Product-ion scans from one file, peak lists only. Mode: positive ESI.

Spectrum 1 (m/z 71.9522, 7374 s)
<MZ>40.0100 41.0378 44.0492 55.9337 55.9579 71.9517</MZ>
<int>12 41 122 80 75 999</int>

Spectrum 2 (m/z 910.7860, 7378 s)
<MZ>599.5103 627.7761 661.7406 878.9789 879.7269 881.7524 892.8470 893.7126 894.7279 910.7816</MZ>
<int>37 19 18 20 33 22 45 27 31 999</int>

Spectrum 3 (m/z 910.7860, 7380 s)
<MZ>46.0662 125.0930 203.1375 283.0251 504.4170 599.5015 601.5119 624.5050 892.8510 910.7824</MZ>
<int>20 25 19 22 23 47 20 21 22 999</int>

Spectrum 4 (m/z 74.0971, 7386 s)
<MZ>44.0503 45.0579 46.0656 56.9356 74.0964</MZ>
<int>304 49 999 19 206</int>

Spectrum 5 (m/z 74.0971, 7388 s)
<MZ>44.0502 45.0576 46.0655 74.0965</MZ>
<int>301 39 999 284</int>

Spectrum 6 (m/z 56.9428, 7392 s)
<MZ>41.0262 56.9423</MZ>
<int>20 999</int>

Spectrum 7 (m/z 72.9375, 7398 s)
<MZ>43.0182 43.0357 43.0537 44.0498 44.0588 45.0338 55.9348 56.8479 58.0594 72.9370</MZ>
<int>68 30 24 17 29 148 999 15 14 829</int>

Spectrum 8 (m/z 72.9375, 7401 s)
<MZ>41.0376 44.0139 45.0334 55.9349 55.9633 58.0401 58.0536 58.0645 72.9369</MZ>
<int>20 45 116 999 15 18 35 53 874</int>

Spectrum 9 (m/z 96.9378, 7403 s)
<MZ>41.0393 55.0187 55.9451 56.9656 64.9775 67.0543</MZ>
<int>352 204 999 270 13 238</int>

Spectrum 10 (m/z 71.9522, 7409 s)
<MZ>40.0655 40.2284 42.0335 44.0501 55.9345 55.9569 57.0577 57.0864 70.0632 71.9524</MZ>
<int>9 11 98 122 51 113 140 6 30 999</int>

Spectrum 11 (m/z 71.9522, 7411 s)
<MZ>40.0428 40.1468 44.0502 55.0556 55.9347 55.9566 56.0531 57.0580 70.0627 71.9519</MZ>
<int>12 21 29 28 77 59 13 43 17 999</int>

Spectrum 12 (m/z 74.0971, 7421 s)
<MZ>44.0501 45.0576 46.0657 74.0965</MZ>
<int>339 59 999 165</int>

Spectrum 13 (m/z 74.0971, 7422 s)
<MZ>44.0499 45.0577 46.0657 57.9347 74.0966</MZ>
<int>263 32 999 17 194</int>

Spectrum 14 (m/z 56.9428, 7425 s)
<MZ>54.0420 56.9422</MZ>
<int>93 999</int>

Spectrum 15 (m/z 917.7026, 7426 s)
<MZ>46.0651 62.0594 111.9268 147.1168 585.2784 614.8225 781.4377 854.8126 885.6102 917.7009</MZ>
<int>19 11 18 19 6 10 8 5 6 999</int>

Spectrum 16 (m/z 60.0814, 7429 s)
<MZ>43.0178 43.0546 44.0500 45.0578 60.0810</MZ>
<int>115 13 999 287 238</int>

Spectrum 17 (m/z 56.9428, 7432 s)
<MZ>55.9347 56.0498 56.9418 56.9654 57.0076</MZ>
<int>999 128 253 68 5</int>

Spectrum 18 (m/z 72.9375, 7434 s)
<MZ>43.0172 45.0337 55.9349 72.9370</MZ>
<int>80 177 882 999</int>

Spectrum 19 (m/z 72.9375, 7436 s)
<MZ>41.0267 41.0391 43.0553 44.0144 45.0126 45.0339 54.9475 55.9345 72.9371</MZ>
<int>10 66 10 25 11 161 39 966 999</int>

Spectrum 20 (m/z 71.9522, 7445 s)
<MZ>40.0217 42.0338 43.0175 44.0129 44.0496 55.0536 55.9346 55.9574 57.0568 71.9519</MZ>
<int>32 285 80 97 403 107 170 116 76 999</int>

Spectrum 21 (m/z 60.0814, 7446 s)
<MZ>43.0180 43.0292 44.0500 45.0209 45.0576 60.0812</MZ>
<int>73 68 999 17 404 181</int>

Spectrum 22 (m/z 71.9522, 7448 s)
<MZ>41.0392 42.0352 44.0494 52.0195 55.9342 55.9577 56.0498 71.9518</MZ>
<int>26 49 165 80 49 164 42 999</int>

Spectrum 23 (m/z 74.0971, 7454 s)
<MZ>44.0501 45.0578 46.0657 74.0967</MZ>
<int>325 35 999 231</int>

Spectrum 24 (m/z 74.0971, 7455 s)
<MZ>44.0499 45.0576 46.0655 56.9342 58.0653 74.0967</MZ>
<int>264 82 999 15 12 199</int>

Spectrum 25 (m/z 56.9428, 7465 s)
<MZ>41.0392 56.9424</MZ>
<int>73 999</int>

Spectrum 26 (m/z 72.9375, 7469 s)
<MZ>41.0386 43.0179 43.0351 44.0131 45.0135 45.0340 55.9345 56.0176 69.9386 72.9371</MZ>
<int>100 55 35 13 17 137 520 10 19 999</int>

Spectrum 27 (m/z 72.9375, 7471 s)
<MZ>41.0388 43.0182 43.0540 44.0126 44.0498 45.0339 45.0532 55.9347 58.0405 72.9371</MZ>
<int>70 71 19 25 41 245 60 904 26 999</int>

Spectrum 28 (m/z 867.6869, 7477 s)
<MZ>46.0659 129.0529 259.1988 299.2000 408.2839 552.4957 571.4650 826.8813 867.6865</MZ>
<int>11 9 7 6 8 5 6 6 999</int>

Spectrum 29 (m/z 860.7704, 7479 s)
<MZ>149.1314 198.1834 244.2096 255.1411 313.2709 547.4712 550.4976 563.4780 575.0469 860.7676</MZ>
<int>27 39 29 32 24 37 29 24 27 999</int>

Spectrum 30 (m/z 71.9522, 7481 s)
<MZ>42.0339 44.0493 44.0747 55.0539 55.9343 55.9567 56.0494 71.9517</MZ>
<int>70 308 12 101 90 163 129 999</int>

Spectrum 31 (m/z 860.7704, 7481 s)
<MZ>120.9865 121.0985 137.1323 547.4617 549.4906 565.5032 575.4986 601.5159 633.5709 860.7657</MZ>
<int>32 25 28 30 48 27 28 47 27 999</int>

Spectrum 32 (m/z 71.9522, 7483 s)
<MZ>40.0610 43.0549 44.0502 55.9341 55.9567 57.0579 71.9517</MZ>
<int>17 18 363 82 191 36 999</int>

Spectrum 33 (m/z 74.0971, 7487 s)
<MZ>44.0500 45.0576 46.0655 57.0416 74.0967</MZ>
<int>310 26 999 12 134</int>

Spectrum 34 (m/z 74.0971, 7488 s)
<MZ>44.0499 45.0575 46.0655 74.0966</MZ>
<int>445 83 999 336</int>

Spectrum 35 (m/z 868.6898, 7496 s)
<MZ>117.9620 293.1926 360.1694 521.4538 816.9664 849.1863 852.9490 868.6877</MZ>
<int>20 7 6 7 7 9 7 999</int>

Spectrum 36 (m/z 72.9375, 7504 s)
<MZ>41.0138 41.0384 42.0351 42.5468 43.0168 45.0339 55.0549 55.9344 72.9369</MZ>
<int>32 55 73 15 14 259 35 999 894</int>

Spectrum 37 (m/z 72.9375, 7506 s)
<MZ>41.0393 43.0172 45.0340 55.9346 58.0405 72.9370</MZ>
<int>87 44 137 817 13 999</int>

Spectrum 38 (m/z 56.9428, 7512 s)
<MZ>55.9347 56.0491 56.9419 56.9649 56.9945</MZ>
<int>999 66 301 112 7</int>

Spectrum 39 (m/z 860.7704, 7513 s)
<MZ>45.0441 46.0665 229.8792 538.4982 539.4868 547.4606 549.4803 573.4744 601.5092 860.7683</MZ>
<int>32 19 15 13 12 12 24 23 17 999</int>

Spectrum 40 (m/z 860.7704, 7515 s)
<MZ>263.2287 266.2581 288.2385 411.1349 502.3073 549.4867 573.4862 791.1733 832.2614 860.7688</MZ>
<int>14 23 13 13 13 20 16 12 15 999</int>

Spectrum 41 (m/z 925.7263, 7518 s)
<MZ>43.0539 46.0657 47.0692 59.0608 96.0423 351.2315 597.4855 669.4796 907.8587 925.7225</MZ>
<int>7 175 17 8 6 6 14 9 7 999</int>

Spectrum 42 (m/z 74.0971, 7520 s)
<MZ>44.0501 45.0579 46.0656 74.0967</MZ>
<int>391 52 999 157</int>

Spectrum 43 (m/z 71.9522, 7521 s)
<MZ>40.0879 42.0343 44.0500 44.1624 55.9566 56.0493 57.0581 57.0855 67.0340 71.9519</MZ>
<int>37 94 331 15 198 156 108 10 13 999</int>

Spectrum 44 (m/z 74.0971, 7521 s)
<MZ>42.0339 44.0499 45.0576 46.0656 58.0657 74.0966</MZ>
<int>14 345 42 999 13 197</int>

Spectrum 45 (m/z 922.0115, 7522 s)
<MZ>311.2343 575.5024 576.5063 577.5092 623.5014 624.5045 647.5008 648.5062 904.7448 922.0082</MZ>
<int>15 95 166 24 17 26 20 36 24 999</int>

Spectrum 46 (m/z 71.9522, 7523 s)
<MZ>42.0342 44.0496 55.9343 55.9564 56.0494 57.0559 70.0635 71.9520</MZ>
<int>59 401 140 151 97 70 59 999</int>

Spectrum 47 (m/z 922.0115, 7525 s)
<MZ>311.2368 575.5015 576.5054 577.5076 623.4982 624.5032 647.4991 648.5068 904.7460 922.0095</MZ>
<int>31 98 174 25 16 27 16 34 35 999</int>

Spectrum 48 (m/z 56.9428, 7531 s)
<MZ>41.0332 56.9429</MZ>
<int>28 999</int>

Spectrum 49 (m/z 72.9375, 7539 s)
<MZ>41.0388 42.0345 43.0182 44.9976 45.0342 46.0645 55.9346 72.9368</MZ>
<int>61 25 46 34 207 60 927 999</int>

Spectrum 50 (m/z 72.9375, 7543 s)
<MZ>41.0387 43.0180 43.0356 44.0132 44.0495 44.9979 45.0343 55.9348 56.0486 72.9373</MZ>
<int>49 87 23 28 18 27 209 858 27 999</int>

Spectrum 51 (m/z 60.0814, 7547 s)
<MZ>43.0181 44.0499 44.1496 45.0577 60.0813</MZ>
<int>75 999 10 312 180</int>

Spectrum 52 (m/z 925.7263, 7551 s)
<MZ>46.0655 47.0683 95.0853 645.4823 925.7237</MZ>
<int>136 12 6 6 999</int>

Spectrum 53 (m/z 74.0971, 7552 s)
<MZ>44.0500 45.0578 46.0656 74.0968</MZ>
<int>336 84 999 150</int>

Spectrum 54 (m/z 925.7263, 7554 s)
<MZ>46.0655 67.0558 95.0853 597.4820 645.4796 669.4871 925.7233</MZ>
<int>122 9 5 14 11 6 999</int>

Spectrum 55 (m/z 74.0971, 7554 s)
<MZ>44.0500 45.0579 46.0655 58.0655 74.0969</MZ>
<int>419 74 999 12 155</int>

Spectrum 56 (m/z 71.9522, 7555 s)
<MZ>42.0346 42.1694 43.0427 46.0660 55.0533 55.9343 55.9578 57.0548 60.9300 71.9520</MZ>
<int>229 10 47 53 12 113 77 11 9 999</int>

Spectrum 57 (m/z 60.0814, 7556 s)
<MZ>42.0351 43.0184 44.0500 45.0579 60.0812</MZ>
<int>24 76 999 309 202</int>

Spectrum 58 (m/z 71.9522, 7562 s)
<MZ>40.0896 42.0327 44.0502 55.9342 55.9557 56.0505 57.1400 71.9519</MZ>
<int>10 30 194 76 45 24 10 999</int>

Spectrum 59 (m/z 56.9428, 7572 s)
<MZ>41.0395 56.9422</MZ>
<int>199 999</int>

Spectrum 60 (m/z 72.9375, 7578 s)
<MZ>41.0386 43.0176 44.9979 45.0336 55.9345 72.9370</MZ>
<int>11 21 30 122 999 674</int>

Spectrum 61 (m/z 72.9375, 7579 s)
<MZ>41.0392 43.0183 44.0148 44.0497 44.9961 45.0341 46.0648 55.9344 72.9373</MZ>
<int>91 155 53 27 15 75 37 979 999</int>

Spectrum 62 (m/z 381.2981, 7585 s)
<MZ>60.0814 61.0389 96.0883 121.1022 161.1333 186.9001 228.8545 273.0739 331.2296 381.2947</MZ>
<int>92 68 145 179 91 63 99 64 67 999</int>

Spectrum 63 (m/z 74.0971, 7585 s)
<MZ>44.0500 45.0579 46.0657 57.9351 58.0639 74.0967</MZ>
<int>468 60 999 15 11 203</int>

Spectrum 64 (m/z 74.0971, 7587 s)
<MZ>44.0501 45.0578 46.0656 57.9353 74.0966</MZ>
<int>255 72 999 13 200</int>

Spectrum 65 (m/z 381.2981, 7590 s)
<MZ>57.0709 61.0397 132.9715 236.1044 287.9057 312.9851 317.2097 340.2005 346.2175 381.2976</MZ>
<int>104 101 112 83 110 92 87 87 98 999</int>

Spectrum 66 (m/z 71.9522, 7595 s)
<MZ>40.0548 42.0346 42.0596 44.0497 47.3048 55.9343 55.9575 56.0492 71.9520</MZ>
<int>10 238 6 216 21 111 232 40 999</int>

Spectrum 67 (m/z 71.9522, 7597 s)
<MZ>40.0256 43.0539 44.0501 55.0544 55.9352 55.9572 71.9520</MZ>
<int>10 93 318 34 118 213 999</int>

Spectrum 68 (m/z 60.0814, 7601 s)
<MZ>42.0347 43.0179 44.0499 45.0579 60.0809</MZ>
<int>62 53 999 448 158</int>

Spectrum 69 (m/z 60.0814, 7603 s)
<MZ>43.0190 44.0504 45.0580 60.0817</MZ>
<int>89 999 211 145</int>

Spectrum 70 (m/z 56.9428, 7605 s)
<MZ>55.9346 56.0496 56.9417 56.9648 57.0526 57.2421</MZ>
<int>999 117 256 110 14 15</int>

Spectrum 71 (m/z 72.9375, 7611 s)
<MZ>41.0386 43.0179 44.0496 44.9964 45.0343 55.9345 56.5423 56.9342 70.0649 72.9371</MZ>
<int>32 80 44 41 138 642 18 12 24 999</int>

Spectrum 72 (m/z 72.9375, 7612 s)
<MZ>41.0397 42.0349 43.0181 44.0124 44.9978 45.0335 55.9347 72.9370</MZ>
<int>39 14 97 14 17 174 810 999</int>

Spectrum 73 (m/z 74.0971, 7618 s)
<MZ>44.0502 45.0574 46.0656 74.0965</MZ>
<int>239 35 999 216</int>

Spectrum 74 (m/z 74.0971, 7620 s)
<MZ>44.0502 45.0581 46.0657 58.0663 74.0965</MZ>
<int>433 56 999 17 166</int>

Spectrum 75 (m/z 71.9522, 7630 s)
<MZ>40.0483 41.0378 42.0341 43.0177 44.0129 44.0496 55.9581 57.0558 70.0639 71.9522</MZ>
<int>14 15 37 56 42 138 55 21 46 999</int>

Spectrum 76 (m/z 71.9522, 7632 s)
<MZ>41.0401 42.0349 43.0302 44.0499 55.9340 55.9570 56.0495 57.0577 71.9520</MZ>
<int>23 157 19 215 44 263 60 111 999</int>

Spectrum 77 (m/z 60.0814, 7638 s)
<MZ>43.0177 44.0501 45.0577 60.0811</MZ>
<int>83 999 405 119</int>

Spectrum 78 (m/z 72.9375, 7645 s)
<MZ>41.0379 42.0347 43.0179 44.9797 45.0342 55.9346 72.9373</MZ>
<int>21 6 65 25 183 590 999</int>

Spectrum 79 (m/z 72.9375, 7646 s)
<MZ>43.0182 45.0156 45.0342 46.4903 55.9345 72.9370</MZ>
<int>85 28 134 20 758 999</int>

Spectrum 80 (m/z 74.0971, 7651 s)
<MZ>44.0500 45.0578 46.0656 74.0968</MZ>
<int>343 66 999 190</int>

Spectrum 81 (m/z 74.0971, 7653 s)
<MZ>43.0193 44.0501 45.0576 46.0658 56.0496 74.0966</MZ>
<int>10 303 57 999 10 234</int>

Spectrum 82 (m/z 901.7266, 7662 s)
<MZ>46.0654 47.0693 597.4834 621.4831 645.4829 901.7242</MZ>
<int>154 9 7 7 7 999</int>

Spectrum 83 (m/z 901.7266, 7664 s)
<MZ>46.0656 47.0685 597.4859 621.4807 901.7247</MZ>
<int>217 6 10 6 999</int>

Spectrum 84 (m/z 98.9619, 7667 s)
<MZ>44.9983 53.9397 55.9808 56.9424 66.9486 68.9646 70.9415 70.9559 80.9734 81.9589</MZ>
<int>215 188 168 202 100 310 999 289 132 164</int>

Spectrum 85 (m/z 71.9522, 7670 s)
<MZ>42.0340 43.9536 44.0501 53.9392 55.9346 55.9574 56.0495 57.0572 66.3298 71.9513</MZ>
<int>41 66 257 19 86 106 80 35 13 999</int>

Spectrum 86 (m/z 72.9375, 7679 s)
<MZ>41.0381 42.0342 43.0184 45.0338 46.0641 54.9474 55.9347 72.9369</MZ>
<int>36 20 45 204 9 14 687 999</int>

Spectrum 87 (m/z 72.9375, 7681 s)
<MZ>42.0333 43.0185 44.0129 45.0339 55.9345 57.0316 58.0654 71.0477 72.9370</MZ>
<int>38 63 18 146 943 28 10 26 999</int>

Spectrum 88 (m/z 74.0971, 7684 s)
<MZ>42.0349 44.0500 45.0566 46.0656 58.0650 74.0969</MZ>
<int>16 302 23 999 13 138</int>

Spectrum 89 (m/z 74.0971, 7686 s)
<MZ>42.0348 44.0500 45.0582 46.0655 74.0967</MZ>
<int>14 371 31 999 226</int>

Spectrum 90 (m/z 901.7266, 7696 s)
<MZ>46.0656 47.0691 597.4839 901.7234</MZ>
<int>655 30 10 999</int>

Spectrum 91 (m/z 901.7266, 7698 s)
<MZ>46.0657 47.0693 575.5002 597.4815 645.4865 901.7238</MZ>
<int>639 30 7 9 9 999</int>

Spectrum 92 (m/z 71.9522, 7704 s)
<MZ>42.0336 44.0503 54.1100 55.9336 55.9572 57.0581 57.0786 71.9516</MZ>
<int>71 97 11 37 94 112 5 999</int>

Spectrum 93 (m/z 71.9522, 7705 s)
<MZ>42.0336 44.0500 53.2564 53.9410 55.0542 55.9585 56.0510 57.0578 70.0657 71.9523</MZ>
<int>194 248 17 65 96 293 101 147 22 999</int>

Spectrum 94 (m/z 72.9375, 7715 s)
<MZ>41.0395 42.0337 43.0179 43.0351 45.0340 55.9349 56.0126 70.0657 72.9372</MZ>
<int>44 33 46 20 134 798 18 13 999</int>

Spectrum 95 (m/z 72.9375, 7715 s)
<MZ>41.0388 43.0191 45.0340 46.0644 55.9348 55.9627 56.0490 58.0422 72.9373</MZ>
<int>36 42 138 21 734 11 12 22 999</int>

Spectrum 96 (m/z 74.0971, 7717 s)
<MZ>44.0500 45.0574 46.0656 74.0964</MZ>
<int>288 48 999 215</int>

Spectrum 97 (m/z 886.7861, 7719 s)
<MZ>117.0681 243.2101 523.4609 573.4883 575.4972 599.4939 628.5359 846.2661 868.8435 886.7844</MZ>
<int>19 19 23 30 34 19 19 16 52 999</int>

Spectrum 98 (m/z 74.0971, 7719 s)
<MZ>44.0502 45.0575 46.0655 58.0650 74.0964</MZ>
<int>389 59 999 16 192</int>

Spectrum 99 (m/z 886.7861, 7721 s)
<MZ>46.0658 104.1082 526.7349 575.4942 601.5075 606.6241 627.5268 868.6363 868.8384 886.7827</MZ>
<int>33 31 39 25 22 25 33 21 56 999</int>

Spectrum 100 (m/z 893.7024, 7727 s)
<MZ>789.6056 867.0679 893.6996</MZ>
<int>8 5 999</int>

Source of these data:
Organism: Homo sapiens
Acquired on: 6545 Q-TOF LC/MS
Sample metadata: dose: 40 uL injection
Study: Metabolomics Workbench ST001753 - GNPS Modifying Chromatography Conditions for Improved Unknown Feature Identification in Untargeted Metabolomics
